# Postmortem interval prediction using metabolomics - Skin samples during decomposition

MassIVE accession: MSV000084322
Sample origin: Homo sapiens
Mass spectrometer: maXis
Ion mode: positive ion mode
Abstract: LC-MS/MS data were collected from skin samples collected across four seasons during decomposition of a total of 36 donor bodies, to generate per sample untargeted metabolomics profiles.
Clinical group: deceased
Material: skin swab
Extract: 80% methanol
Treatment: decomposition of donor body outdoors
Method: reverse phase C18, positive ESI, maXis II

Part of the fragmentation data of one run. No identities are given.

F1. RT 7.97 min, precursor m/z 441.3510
strong (>30%): 441.3506
medium (5-30%): 439.3598 439.3229 425.3421 425.3147
weak (<5%): 321.2906 315.1837 265.2513 227.0768 185.1282

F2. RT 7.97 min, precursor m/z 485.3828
strong (>30%): 485.3815
medium (5-30%): 483.3482 415.3029 319.3077 297.2491 275.2256 233.1167 200.1309 199.1184 167.1098

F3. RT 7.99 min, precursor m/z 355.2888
strong (>30%): 355.2933 353.2844 331.3113 331.2827 313.2871 183.0988 113.0774
medium (5-30%): 184.8942 123.1146 116.0654

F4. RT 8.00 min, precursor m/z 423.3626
strong (>30%): 423.3629 180.9861 97.1043
medium (5-30%): 421.3205 365.1036 349.1815 269.2088 257.2249 216.1765 104.9086

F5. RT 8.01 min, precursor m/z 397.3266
strong (>30%): 397.3215
medium (5-30%): 395.3743 395.3513 337.1062 323.2522 287.1478 267.2956 223.0708 145.0995 115.0490

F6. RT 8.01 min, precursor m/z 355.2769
strong (>30%): 353.2958 331.3066
medium (5-30%): 339.2990 332.2954 281.1273 185.1547 167.1507 131.0950 111.1164 95.0153

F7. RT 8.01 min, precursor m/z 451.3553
strong (>30%): 449.3556 392.3028 391.3131 261.1664 203.1723 201.1575 191.1662 187.1456 175.1471 95.0717

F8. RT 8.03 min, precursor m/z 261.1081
strong (>30%): 261.1066
weak (<5%): 259.1276

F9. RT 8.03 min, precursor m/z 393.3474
strong (>30%): 376.3528 299.2874 281.1268 247.2412 165.1602 158.0984 157.0981 125.1337 97.1031 95.0905

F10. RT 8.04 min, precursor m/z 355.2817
strong (>30%): 355.2813
medium (5-30%): 353.2984 332.3024 331.2913 285.2621 153.1298 151.0392 111.1198 107.0528 101.0462

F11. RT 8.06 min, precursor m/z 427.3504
strong (>30%): 427.3507 425.3377 410.2907 409.3509 408.3471 205.1998 163.1495 105.0284
medium (5-30%): 175.1322 105.0718

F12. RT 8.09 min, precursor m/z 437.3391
strong (>30%): 437.3353
weak (<5%): 389.2597 321.2335 295.1888 257.2202 230.1800 209.1468 201.1666 195.0993 95.0875

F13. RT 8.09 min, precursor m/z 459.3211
strong (>30%): 459.3246
medium (5-30%): 457.3665 439.3562 439.2992 411.3805 411.3586 175.1537
weak (<5%): 327.2382 303.2457 219.2098

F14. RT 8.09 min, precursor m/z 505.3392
strong (>30%): 503.3391 482.3466 481.3778 464.3356 463.3557 423.3959 413.0918 245.1299 237.0458 190.0416

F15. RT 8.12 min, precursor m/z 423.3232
strong (>30%): 423.3177 421.3449 243.2188
medium (5-30%): 325.3000 245.2247 239.1557 217.1981 175.1423 151.0732 83.0870

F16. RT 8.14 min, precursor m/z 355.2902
strong (>30%): 337.2895 336.3331 332.2929 331.2845 331.2256 315.2254 313.2923 295.1852 270.2396 240.1426

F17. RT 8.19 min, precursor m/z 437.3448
strong (>30%): 437.3482 435.3831 435.3098 279.0798 219.1357 93.0688
medium (5-30%): 297.2502 247.1454 229.1988 191.1830

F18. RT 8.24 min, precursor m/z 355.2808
strong (>30%): 355.2856
medium (5-30%): 353.2725 352.7196 337.2759 334.2050 331.3063 300.2580 230.1486 170.9743 159.1144

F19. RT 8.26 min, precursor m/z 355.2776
strong (>30%): 355.2802
medium (5-30%): 353.2805 349.3319 331.2999 281.2229 275.1863 245.2316 197.1953 196.1777 157.1118

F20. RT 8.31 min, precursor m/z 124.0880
strong (>30%): 124.0874
medium (5-30%): 84.0499

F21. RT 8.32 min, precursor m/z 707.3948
strong (>30%): 707.4008
medium (5-30%): 425.3118 365.1353 337.1045 309.2328 233.1740 159.1377 117.0930 115.0786 101.0984

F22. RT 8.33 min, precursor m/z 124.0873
strong (>30%): 124.0848
medium (5-30%): 124.0592 123.0940
weak (<5%): 124.1290

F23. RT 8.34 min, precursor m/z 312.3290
strong (>30%): 310.1393 275.2680 213.1442 149.0650 123.1173 105.0285 97.0994

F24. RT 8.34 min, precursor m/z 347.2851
strong (>30%): 347.2896
medium (5-30%): 345.1330 219.2036 159.0708 123.0531
weak (<5%): 151.0694

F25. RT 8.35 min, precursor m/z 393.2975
strong (>30%): 393.2928 167.0325 149.0240
medium (5-30%): 391.2845 279.1603 150.0235 113.1355
weak (<5%): 281.1772 168.0304 133.0993

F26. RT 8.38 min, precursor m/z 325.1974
strong (>30%): 325.1962
medium (5-30%): 269.1096 201.1315 93.0556
weak (<5%): 264.1440 256.2512

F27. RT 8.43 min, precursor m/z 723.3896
strong (>30%): 723.3871
medium (5-30%): 721.5161 721.4193 669.3273 667.3316 611.2661 555.2126 409.1584
weak (<5%): 555.1748 521.2537

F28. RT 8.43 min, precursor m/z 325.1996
strong (>30%): 325.1955
medium (5-30%): 323.3323 323.1856 217.1077 185.9631 159.1098 129.9791
weak (<5%): 205.1817

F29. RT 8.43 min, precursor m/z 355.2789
strong (>30%): 355.2777 195.2214
medium (5-30%): 353.1624 319.3596 317.2089 313.9438 207.1169 167.1766 107.0790

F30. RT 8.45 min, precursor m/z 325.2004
strong (>30%): 323.1769 283.2342 269.1374 247.2562 241.1567 193.0551 171.1174
medium (5-30%): 323.2337

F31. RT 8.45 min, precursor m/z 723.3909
strong (>30%): 723.3924
medium (5-30%): 721.3817 667.3301 611.2620 555.1971 537.1977 521.2692
weak (<5%): 668.3483 612.2629 337.0979

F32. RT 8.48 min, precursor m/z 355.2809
strong (>30%): 355.2776
medium (5-30%): 353.2754 353.2299 353.1755 336.2950 335.3078 238.1595 153.1568 97.1013

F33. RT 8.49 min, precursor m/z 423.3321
strong (>30%): 423.3325 149.1328
medium (5-30%): 367.1975 327.2736 217.1834 201.1424 180.9911 161.1302 133.0603 111.1109

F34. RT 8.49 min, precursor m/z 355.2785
strong (>30%): 355.2825
medium (5-30%): 353.2754 353.1998 338.3426 337.3132 335.2734 296.2637

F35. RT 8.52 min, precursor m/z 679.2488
strong (>30%): 366.1470 365.1384 337.0957
medium (5-30%): 677.5117 366.0830 365.0891 338.0977 331.1460 251.1591 226.2233

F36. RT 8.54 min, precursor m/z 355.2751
strong (>30%): 355.2785
medium (5-30%): 353.2844 353.2170 187.1133 174.1371 97.1024

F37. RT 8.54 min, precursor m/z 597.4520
strong (>30%): 424.3672 423.3669
medium (5-30%): 595.3950 425.3575 300.2596 298.2547 285.2087 251.0191 223.1659 175.1561

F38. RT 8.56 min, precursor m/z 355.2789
strong (>30%): 353.2740 337.3529 337.3066 279.2420 212.2600 205.1826
medium (5-30%): 201.0221

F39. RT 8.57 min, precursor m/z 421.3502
strong (>30%): 421.3515 403.3574 180.9919
medium (5-30%): 261.2038 217.1684 203.1494 198.9862 177.1478 173.1272 163.1523

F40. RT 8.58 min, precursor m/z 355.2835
strong (>30%): 355.2811
medium (5-30%): 353.2844 315.1124 237.1600 192.1401 187.1548 175.1257 95.0902 90.0573
weak (<5%): 335.6637

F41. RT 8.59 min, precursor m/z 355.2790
strong (>30%): 355.2826
medium (5-30%): 353.3889 353.2193 222.0592 195.1638 100.0756 97.0653
weak (<5%): 309.1630

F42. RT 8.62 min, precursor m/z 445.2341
strong (>30%): 445.2318
medium (5-30%): 443.3408 443.3091 390.1801 390.1515 389.1822 315.0756 281.1246 243.0229 179.0699

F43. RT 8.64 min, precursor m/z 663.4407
strong (>30%): 551.3231 551.2715 496.2647 495.2675 440.2086 439.1959 384.1512 383.1479 383.1263 327.0693

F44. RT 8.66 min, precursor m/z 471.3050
strong (>30%): 471.3051
medium (5-30%): 469.3327 469.1904 451.4391 433.4524 277.1205 211.1606 181.1880 179.1750 97.0982

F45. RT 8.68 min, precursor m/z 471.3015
strong (>30%): 469.4189 469.3505 469.2232 454.2982 453.4665 431.3758 421.2609 235.1639 215.1781 125.1313

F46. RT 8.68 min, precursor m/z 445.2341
strong (>30%): 445.2313
medium (5-30%): 443.3297 443.3180 443.2578 399.3718 393.3571 389.1649 187.1515 179.0977 112.1208

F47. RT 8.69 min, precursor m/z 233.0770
strong (>30%): 233.0801
weak (<5%): 190.8483 135.1262 121.1009

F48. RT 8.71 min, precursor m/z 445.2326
strong (>30%): 445.2301 443.3345
medium (5-30%): 443.3031 353.3134 316.0766 315.0952 247.1635 189.0648 177.0208 123.1064

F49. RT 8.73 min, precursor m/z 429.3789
strong (>30%): 427.3521 413.3696 409.3481 395.3594 393.3531 221.2255 195.1171 181.0619 173.0939 111.1231

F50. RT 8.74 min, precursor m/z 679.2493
strong (>30%): 365.1294 337.1007
medium (5-30%): 551.3299 495.2664 366.1354 338.1222 338.0987 257.2379 215.1585 115.0790

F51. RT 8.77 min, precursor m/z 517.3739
strong (>30%): 233.1113
medium (5-30%): 515.3711 515.3469 470.1182 337.0789 265.2198 251.1307 238.1536 235.1433 195.1241

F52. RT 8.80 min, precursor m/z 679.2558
strong (>30%): 365.1368 337.0993
medium (5-30%): 366.1427 365.0824 338.1067 337.0463 283.2117 273.2031
weak (<5%): 387.2442 365.0539

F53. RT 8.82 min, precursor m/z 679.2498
strong (>30%): 365.1383 337.1034
medium (5-30%): 677.4666 366.1376 338.1095 291.2178 127.1016 121.1051
weak (<5%): 658.6505 586.5252

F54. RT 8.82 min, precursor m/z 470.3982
strong (>30%): 429.3674
medium (5-30%): 430.3786 411.3497 367.3397 357.3147 261.0885 233.2335 203.1463 99.0316 95.0776

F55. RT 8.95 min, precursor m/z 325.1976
strong (>30%): 325.1966
medium (5-30%): 320.3481 307.1465

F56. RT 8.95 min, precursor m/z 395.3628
strong (>30%): 281.2242 269.2115 254.2456 242.1522 233.1348 221.2383 185.1328 147.1123 125.1367 105.0665

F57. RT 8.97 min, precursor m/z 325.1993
strong (>30%): 325.1970
medium (5-30%): 323.1791 309.1695 247.1384 161.0939 133.0972
weak (<5%): 323.0871 200.0573 167.0661 123.0838

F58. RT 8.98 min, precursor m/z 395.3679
strong (>30%): 395.3653 377.3155
medium (5-30%): 393.3424 393.1946 378.3839 337.1060 309.2660 172.1178 159.1131 93.0716

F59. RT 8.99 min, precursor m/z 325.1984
strong (>30%): 325.2001
medium (5-30%): 284.2050 191.0706 129.0744
weak (<5%): 309.2277 307.2632 273.9977 267.1567 265.1447 149.1275

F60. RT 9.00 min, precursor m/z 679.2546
strong (>30%): 365.1396
medium (5-30%): 677.4406 366.1331 338.0963 337.1095
weak (<5%): 677.4219 367.2548 367.1350 365.2085 105.0461

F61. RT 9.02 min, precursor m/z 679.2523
strong (>30%): 365.1342 337.0968
medium (5-30%): 367.1365 366.1404 338.1170
weak (<5%): 677.5120 677.4460 439.2137 365.0255 337.9557

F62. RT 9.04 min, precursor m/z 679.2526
strong (>30%): 365.1372 337.1034
medium (5-30%): 677.4608 366.1370 338.1145
weak (<5%): 367.1429 339.1079 301.2109 267.0752 219.0528

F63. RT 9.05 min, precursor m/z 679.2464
strong (>30%): 365.1360 337.1019
medium (5-30%): 677.4741 367.1179 366.1371 366.0902 338.0992
weak (<5%): 676.5048 247.1677 159.1170

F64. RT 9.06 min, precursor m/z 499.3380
strong (>30%): 497.3897 479.4761 437.2481 416.3238 377.3016 325.2582 316.1985 233.0740 223.1655 211.1693

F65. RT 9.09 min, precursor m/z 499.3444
strong (>30%): 499.3413
medium (5-30%): 497.3660 497.3232 497.2598 481.3481 479.4467 438.3347 295.2016 290.1502 261.1218

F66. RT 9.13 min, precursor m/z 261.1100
strong (>30%): 261.1066
medium (5-30%): 211.1199 187.0824 115.0907
weak (<5%): 200.1090

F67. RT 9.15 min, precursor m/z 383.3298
strong (>30%): 383.3298 247.2469
medium (5-30%): 381.1154 339.3090 248.2390 247.2139 203.1895 175.1183 149.0537 93.0682

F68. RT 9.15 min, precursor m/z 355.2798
strong (>30%): 355.2791
medium (5-30%): 338.3424 242.2382 209.0542 195.1725 171.1408 119.0826

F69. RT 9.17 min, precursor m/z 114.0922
strong (>30%): 114.0960
medium (5-30%): 114.0663 114.0357

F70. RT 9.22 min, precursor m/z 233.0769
strong (>30%): 233.0742
medium (5-30%): 207.1190 191.8962 190.8972

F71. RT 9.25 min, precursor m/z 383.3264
strong (>30%): 381.2631 367.1915 339.3417 339.2450 324.1967 161.0916 142.0832 137.1375 113.0652
medium (5-30%): 196.1199

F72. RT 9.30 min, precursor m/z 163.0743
strong (>30%): 163.0724
medium (5-30%): 122.0946 122.0631 105.1435 105.0229

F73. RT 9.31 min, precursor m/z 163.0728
strong (>30%): 163.0755
medium (5-30%): 121.0774 105.0361

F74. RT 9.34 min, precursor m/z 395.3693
strong (>30%): 338.0670 337.1069 215.1460 213.1673 191.1322 187.1482 175.1340 163.0942 161.1333 97.0904

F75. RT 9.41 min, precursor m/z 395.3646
strong (>30%): 338.0903 337.0984 287.2769 281.1315 261.2463 255.2092 195.1095 147.1113 133.1041 125.0971

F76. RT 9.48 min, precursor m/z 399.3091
strong (>30%): 399.3133 397.3448
medium (5-30%): 379.3438 362.2084 361.2509 337.0995 272.2518 232.9249
weak (<5%): 233.2480

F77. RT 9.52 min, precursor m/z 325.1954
strong (>30%): 325.1951
medium (5-30%): 323.1574 307.2235 307.1808 261.8934 212.0987 212.0811
weak (<5%): 323.1908

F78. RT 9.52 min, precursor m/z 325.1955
strong (>30%): 325.1994
medium (5-30%): 323.1813 282.0727 278.1358 233.1115 229.0839 215.8952 211.0638 155.0194 143.0771

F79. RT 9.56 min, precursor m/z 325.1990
strong (>30%): 325.1953
medium (5-30%): 167.1117 100.0497

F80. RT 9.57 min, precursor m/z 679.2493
strong (>30%): 365.1331 337.1048
medium (5-30%): 366.1349 366.0839 339.1058 338.0968
weak (<5%): 105.0686

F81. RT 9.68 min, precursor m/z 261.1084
strong (>30%): 261.1094
medium (5-30%): 261.0485 261.0088 260.0482
weak (<5%): 260.8379 260.2996

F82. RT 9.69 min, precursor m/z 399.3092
strong (>30%): 399.3062
medium (5-30%): 397.2926 354.0367 337.1133 337.0422 233.0942 215.0308 199.0952 163.0181 159.1098

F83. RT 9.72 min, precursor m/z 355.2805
strong (>30%): 353.2442 353.1890 337.2502 321.6694 243.0794

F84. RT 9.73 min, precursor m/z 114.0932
strong (>30%): 114.0952
medium (5-30%): 114.0728

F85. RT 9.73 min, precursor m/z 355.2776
strong (>30%): 313.0604 296.1868 205.1201

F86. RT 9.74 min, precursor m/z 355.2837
strong (>30%): 353.2163 222.0523 137.0995

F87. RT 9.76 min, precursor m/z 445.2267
strong (>30%): 445.2283 389.1669
medium (5-30%): 443.3804 443.3271 333.1017 315.1120 277.0428 259.0327 203.1801 132.1055

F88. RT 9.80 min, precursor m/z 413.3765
strong (>30%): 413.3729
medium (5-30%): 411.3603 411.3163 395.3465 213.1646 150.0965 145.0997 109.0621 98.0687 97.0621

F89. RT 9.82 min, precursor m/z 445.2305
strong (>30%): 445.2259 389.1544
medium (5-30%): 443.3071 381.1555 315.1049 267.1651 264.1881 259.0444 179.0712 132.0992

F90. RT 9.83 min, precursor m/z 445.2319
strong (>30%): 445.2262 443.3321
medium (5-30%): 386.2012 362.8780 315.0886 279.0477 260.0417 233.0873 179.0683 158.9975

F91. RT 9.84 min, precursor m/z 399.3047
strong (>30%): 399.3080
medium (5-30%): 397.4271 397.0299 337.1151 293.3110 112.1207 105.0336
weak (<5%): 261.1412

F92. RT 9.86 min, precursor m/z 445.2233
strong (>30%): 443.3310 315.0997
medium (5-30%): 443.2476 389.1302 344.1786 343.1704 259.0392 235.0871 183.0971 179.0724

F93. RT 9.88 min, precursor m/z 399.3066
strong (>30%): 399.3061
medium (5-30%): 374.9569 338.1123 338.0795 337.0821 289.1966 261.1104 201.1662 190.9032 163.0692

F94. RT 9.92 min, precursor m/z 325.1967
strong (>30%): 269.1418 190.9262 185.1011 109.1079 90.9798 90.9587

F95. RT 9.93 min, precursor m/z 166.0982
strong (>30%): 148.0807 124.0811 108.0449

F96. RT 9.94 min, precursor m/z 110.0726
strong (>30%): 110.0719 102.8495 96.9926
medium (5-30%): 100.0522 98.9571 90.9352 87.0086

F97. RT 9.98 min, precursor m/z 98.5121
strong (>30%): 87.0074 74.9691

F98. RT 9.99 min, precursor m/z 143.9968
strong (>30%): 132.9682 121.9668 98.9587 84.9581
medium (5-30%): 133.9784 126.9676 119.9709 105.0383 102.9702 92.9430

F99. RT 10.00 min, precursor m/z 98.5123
strong (>30%): 90.9516 89.9572 86.0393

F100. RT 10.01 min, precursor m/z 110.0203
strong (>30%): 99.0121 90.9494 87.0068
medium (5-30%): 99.9491 98.0176 95.9953 92.9486 90.9039 86.9934 77.9266

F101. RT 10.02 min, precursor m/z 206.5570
strong (>30%): 105.0369
medium (5-30%): 204.9310 195.9120 193.0369 162.0137 143.9994 125.9869 108.9753 97.9713 84.9541
